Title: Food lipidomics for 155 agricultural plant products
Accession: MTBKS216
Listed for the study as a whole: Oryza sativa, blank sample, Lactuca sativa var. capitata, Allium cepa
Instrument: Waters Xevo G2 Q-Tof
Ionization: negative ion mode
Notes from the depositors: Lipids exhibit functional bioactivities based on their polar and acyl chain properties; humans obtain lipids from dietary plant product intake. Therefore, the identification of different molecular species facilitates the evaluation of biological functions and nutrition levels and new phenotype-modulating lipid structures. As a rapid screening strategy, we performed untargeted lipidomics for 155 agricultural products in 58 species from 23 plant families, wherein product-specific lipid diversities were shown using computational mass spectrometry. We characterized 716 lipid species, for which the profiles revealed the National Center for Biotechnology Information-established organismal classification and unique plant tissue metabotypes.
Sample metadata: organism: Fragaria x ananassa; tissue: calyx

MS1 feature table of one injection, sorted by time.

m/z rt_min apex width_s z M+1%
176.842 10.05 1.6e3 5 - -
158.974 10.12 7.3e2 6 1 21
100.933 10.13 1.0e3 4 - -
178.842 10.16 2.3e3 64 - -
158.977 10.17 8.7e2 2 - -
158.974 10.30 8.0e2 2 - -
158.974 10.34 7.2e2 2 - -
158.977 10.39 7.2e2 2 - -
299.202 10.40 7.2e2 13 - -
109.039 10.40 7.1e2 8 - -
180.840 10.41 8.9e2 8 - -
299.198 10.46 8.9e2 4 - -
180.841 10.47 1.1e3 2 - -
100.935 10.50 7.7e2 3 - -
299.200 10.52 7.4e2 8 - -
158.976 10.58 9.0e2 6 - -
100.934 10.61 1.1e3 3 - -
158.974 10.66 7.6e2 7 - -
180.839 10.66 8.0e2 6 - -
299.199 10.71 7.0e2 6 - -
180.840 10.75 7.4e2 4 - -
176.843 10.76 1.5e3 7 - -
180.839 10.81 8.6e2 3 - -
158.975 10.85 1.0e3 6 - -
109.041 10.94 7.3e2 7 - -
178.842 10.95 1.7e3 9 - -
180.839 10.99 1.4e3 1 - -
158.977 11.07 9.5e2 3 - -
176.843 11.08 1.2e3 16 - -
180.838 11.11 1.0e3 4 - -
109.040 11.18 7.7e2 3 - -
144.882 11.22 7.5e2 2 - -
176.843 11.23 1.5e3 26 - -
100.933 11.32 8.9e2 2 - -
158.975 11.34 7.2e2 12 - -
320.718 11.37 7.0e2 2 - -
180.840 11.39 8.7e2 4 - -
100.934 11.57 7.2e2 3 - -
299.202 11.58 1.0e3 4 - -
299.195 11.60 7.5e2 2 - -
180.836 11.63 7.5e2 2 - -
178.842 11.75 1.8e3 53 - -
180.840 11.76 9.5e2 8 - -
109.040 11.81 7.1e2 4 - -
180.839 11.83 1.3e3 11 - -
178.844 11.94 1.3e3 2 - -
158.975 12.00 9.5e2 10 - -
299.198 12.15 7.1e2 1 - -
176.843 12.29 1.3e3 24 - -
180.840 12.35 9.7e2 14 - -
178.844 12.36 1.7e3 4 - -
180.840 12.51 1.1e3 8 - -
158.975 12.53 7.3e2 7 - -
146.965 12.59 7.1e2 3 - -
109.040 12.62 1.6e3 1 - -
109.041 12.69 9.9e2 2 - -
176.844 12.73 1.2e3 21 - -
180.840 12.93 1.1e3 10 - -
176.840 12.95 1.2e3 2 - -
180.839 13.00 1.2e3 3 - -
176.843 13.05 1.5e3 10 - -
178.842 13.10 2.0e3 83 - -
144.883 13.29 7.1e2 2 - -
176.843 13.32 1.3e3 9 - -
178.842 13.34 1.4e3 7 - -
322.714 13.42 7.5e2 2 - -
109.040 13.42 7.2e2 4 - -
180.841 13.46 8.7e2 5 - -
178.841 13.64 1.6e3 30 - -
176.845 13.94 9.0e2 3 - -
221.845 13.96 7.3e2 2 - -
180.837 14.05 7.3e2 5 - -
178.839 14.06 1.4e3 3 - -
178.842 14.07 1.4e3 15 - -
176.843 14.09 1.3e3 11 - -
219.844 14.19 7.3e2 3 - -
176.844 14.22 8.4e2 2 - -
180.840 14.24 8.1e2 12 - -
176.844 14.25 8.2e2 2 - -
176.842 14.29 7.7e2 3 - -
